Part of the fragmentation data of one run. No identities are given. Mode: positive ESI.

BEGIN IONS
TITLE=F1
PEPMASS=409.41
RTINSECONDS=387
287.098 230
292.952 187
301.325 240
327.310 190
349.150 318
350.895 728
353.172 207
363.176 220
371.092 274
372.969 999
374.258 181
381.463 405
391.260 641
392.327 340
END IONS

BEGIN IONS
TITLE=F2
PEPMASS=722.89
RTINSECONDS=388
540.584 376
604.703 639
605.991 439
606.708 864
623.583 537
662.619 339
664.587 619
684.167 344
685.534 623
686.210 443
686.911 362
703.472 706
704.512 999
705.467 413
END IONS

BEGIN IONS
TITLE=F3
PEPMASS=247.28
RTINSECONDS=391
161.036 112
177.184 103
187.146 141
188.941 316
201.136 967
203.098 282
204.097 106
206.770 141
209.020 131
211.119 282
216.978 107
219.014 606
229.075 999
230.135 118
END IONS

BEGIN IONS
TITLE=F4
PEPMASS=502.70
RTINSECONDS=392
319.331 120
320.266 98
380.348 103
384.990 172
386.034 124
386.865 175
443.361 361
458.363 373
459.343 111
464.287 98
466.344 269
484.348 999
485.491 197
493.174 108
END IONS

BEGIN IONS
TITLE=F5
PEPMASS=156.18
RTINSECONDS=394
56.946 122
58.062 45
71.014 49
110.061 999
111.016 51
112.071 103
125.097 86
126.140 212
128.081 379
129.122 68
135.955 44
137.985 125
139.079 82
146.996 695
END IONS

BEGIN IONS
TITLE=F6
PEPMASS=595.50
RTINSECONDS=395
431.313 267
449.414 436
467.374 281
469.512 287
476.852 407
478.799 789
509.412 358
534.633 228
536.732 956
548.425 999
556.607 142
558.692 482
576.405 428
577.466 342
END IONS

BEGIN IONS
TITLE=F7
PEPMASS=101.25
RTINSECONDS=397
54.909 117
56.956 109
58.990 56
68.969 318
80.981 90
83.000 999
87.001 55
89.972 162
99.052 56
END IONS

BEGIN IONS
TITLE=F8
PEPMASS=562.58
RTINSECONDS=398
431.492 40
444.888 22
446.671 29
504.001 34
515.364 110
517.188 71
525.640 39
526.486 60
529.548 22
533.060 59
533.719 24
543.453 999
544.463 390
545.396 34
END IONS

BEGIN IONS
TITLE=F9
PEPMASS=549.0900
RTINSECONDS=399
430.802 174
432.903 148
475.312 999
491.226 217
492.532 322
493.460 479
504.335 105
510.361 152
512.172 140
513.101 155
520.409 124
530.262 292
531.292 539
539.704 112
END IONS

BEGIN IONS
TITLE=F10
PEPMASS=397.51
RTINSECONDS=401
279.095 191
280.918 193
305.314 145
307.346 120
336.925 179
339.044 322
351.130 241
353.370 387
359.011 580
361.103 999
369.282 140
378.372 501
379.192 660
388.076 836
END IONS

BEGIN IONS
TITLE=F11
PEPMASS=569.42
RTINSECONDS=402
435.488 166
450.793 193
452.996 257
508.816 179
510.524 721
511.512 221
523.342 148
524.420 146
531.487 225
532.461 810
533.121 268
550.330 999
551.474 246
559.480 130
END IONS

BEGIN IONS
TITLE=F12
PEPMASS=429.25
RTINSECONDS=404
308.855 168
310.854 292
312.833 280
323.384 309
341.155 999
349.255 223
358.979 206
368.914 497
371.125 804
393.146 293
398.997 186
401.342 224
410.475 265
411.317 379
END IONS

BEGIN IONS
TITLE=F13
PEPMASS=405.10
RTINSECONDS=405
282.143 256
289.077 252
293.262 342
306.275 222
358.383 315
359.244 295
360.373 253
368.422 849
369.148 686
377.165 259
386.338 999
387.288 677
395.245 244
395.867 315
END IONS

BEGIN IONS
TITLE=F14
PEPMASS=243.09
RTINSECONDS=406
131.098 58
163.129 60
183.197 83
196.996 405
199.107 276
205.107 646
207.032 435
211.104 103
213.020 83
214.119 70
215.123 135
223.068 298
225.092 999
226.274 454
END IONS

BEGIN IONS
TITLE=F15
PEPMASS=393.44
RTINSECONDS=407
114.112 170
278.332 400
279.286 244
332.334 195
333.132 283
335.103 212
347.321 198
349.267 194
357.020 853
358.310 174
364.294 503
365.388 352
375.287 999
376.295 341
END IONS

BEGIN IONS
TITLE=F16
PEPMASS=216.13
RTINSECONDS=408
155.185 148
160.130 88
164.049 57
172.092 143
172.978 94
185.044 318
187.126 94
188.156 441
196.898 52
198.148 400
199.214 57
201.029 634
207.100 999
207.760 334
END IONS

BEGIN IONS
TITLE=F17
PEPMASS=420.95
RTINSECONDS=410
267.202 351
305.171 376
307.329 281
321.281 298
360.885 852
361.941 338
363.074 880
376.343 608
377.266 297
384.304 579
385.138 742
392.707 262
402.306 671
403.306 999
END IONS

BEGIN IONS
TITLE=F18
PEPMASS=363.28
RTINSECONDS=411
261.205 161
303.230 121
305.202 999
307.089 120
317.188 353
319.185 226
325.025 115
327.053 284
332.907 99
335.226 175
345.028 601
353.651 547
354.297 124
359.380 122
END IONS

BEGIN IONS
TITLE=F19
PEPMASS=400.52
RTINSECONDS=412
307.303 790
325.126 271
343.027 305
356.309 479
357.252 253
362.077 425
363.375 238
364.214 699
365.092 494
377.295 280
382.329 999
383.239 335
385.197 483
391.282 255
END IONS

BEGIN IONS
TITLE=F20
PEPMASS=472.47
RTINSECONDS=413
349.332 43
359.385 41
383.284 60
392.686 70
397.432 475
411.846 41
414.154 76
414.997 47
426.163 82
428.381 135
433.827 44
436.351 100
440.486 50
454.451 999
END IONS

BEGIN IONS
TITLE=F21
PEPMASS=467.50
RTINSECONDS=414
350.950 42
407.146 30
409.207 117
417.397 102
418.392 35
421.149 66
429.104 28
430.739 51
431.415 98
435.427 999
436.453 229
439.404 31
448.523 62
449.385 151
END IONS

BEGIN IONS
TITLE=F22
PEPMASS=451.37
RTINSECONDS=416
371.249 192
379.337 163
392.776 731
393.453 999
394.397 229
405.233 158
407.206 295
415.013 434
419.414 406
422.499 137
423.495 244
432.481 639
433.442 833
441.524 639
END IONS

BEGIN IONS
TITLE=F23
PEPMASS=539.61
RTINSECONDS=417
417.449 52
419.214 60
422.781 276
451.504 47
478.760 125
480.863 337
481.489 658
494.595 44
495.473 57
502.695 189
503.454 144
520.404 846
521.413 999
530.136 75
END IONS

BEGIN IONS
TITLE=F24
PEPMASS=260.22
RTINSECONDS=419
129.076 730
147.158 151
171.064 171
180.092 300
199.092 176
214.050 207
222.170 249
224.014 245
232.240 301
238.211 118
242.133 999
243.191 430
245.094 103
245.904 152
END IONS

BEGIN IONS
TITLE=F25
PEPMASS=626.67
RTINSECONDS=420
431.405 213
432.480 49
437.354 36
449.473 936
450.468 190
462.421 22
498.502 22
576.539 820
577.612 192
579.501 36
589.586 29
594.467 999
595.512 250
607.514 81
END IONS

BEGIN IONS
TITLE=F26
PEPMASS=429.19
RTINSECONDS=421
310.843 306
312.968 199
323.309 252
325.088 257
341.119 999
349.338 163
358.882 338
368.885 422
371.000 912
383.074 237
385.122 232
393.314 486
410.442 355
411.487 300
END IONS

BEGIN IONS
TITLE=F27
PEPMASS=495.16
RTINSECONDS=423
379.053 100
381.229 98
395.292 277
437.280 999
439.325 194
448.333 135
449.348 187
450.315 102
451.394 138
458.263 183
459.131 175
466.381 641
476.433 664
477.436 326
END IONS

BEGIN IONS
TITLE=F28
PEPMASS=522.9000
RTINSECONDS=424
406.103 70
406.984 107
461.346 78
463.112 112
464.041 94
465.081 219
477.194 85
478.493 126
479.334 83
486.304 260
487.127 122
504.309 999
505.481 143
513.132 83
END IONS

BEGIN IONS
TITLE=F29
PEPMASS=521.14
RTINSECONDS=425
184.067 339
438.344 160
457.009 179
463.134 189
474.244 216
475.302 138
482.054 132
484.187 363
485.079 301
502.507 999
503.399 413
506.352 500
507.214 280
511.367 229
END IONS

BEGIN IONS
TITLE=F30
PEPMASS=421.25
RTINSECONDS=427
305.080 326
307.340 268
317.121 319
323.169 343
361.219 354
362.957 771
375.390 330
377.373 313
378.711 280
383.144 377
385.241 654
392.845 259
402.495 999
403.439 535
END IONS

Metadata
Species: Pseudoalteromonas sp. OT59 and Penicillium citrinum
Acquired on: LTQ FT
Study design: Co-culture of the marine bacterium Pseudoalteromonas sp. OT59 with the fungus Penicillium citrinum, compared with each monoculture. MS/MS molecular networking is used to find metabolite classes such as alteramides, citrinin and citrinadins.
Preparation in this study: Crude extracts of monocultures and co-culture interface, LTQ FT mass spectrometer, MS/MS data-dependent acquisition; n-butanol extraction for interface sample.
Extract: n-butanol
Treatment: co-culture
Project: Interaction between Pseudoalteromonas sp OT59 and Penicillium citrinum
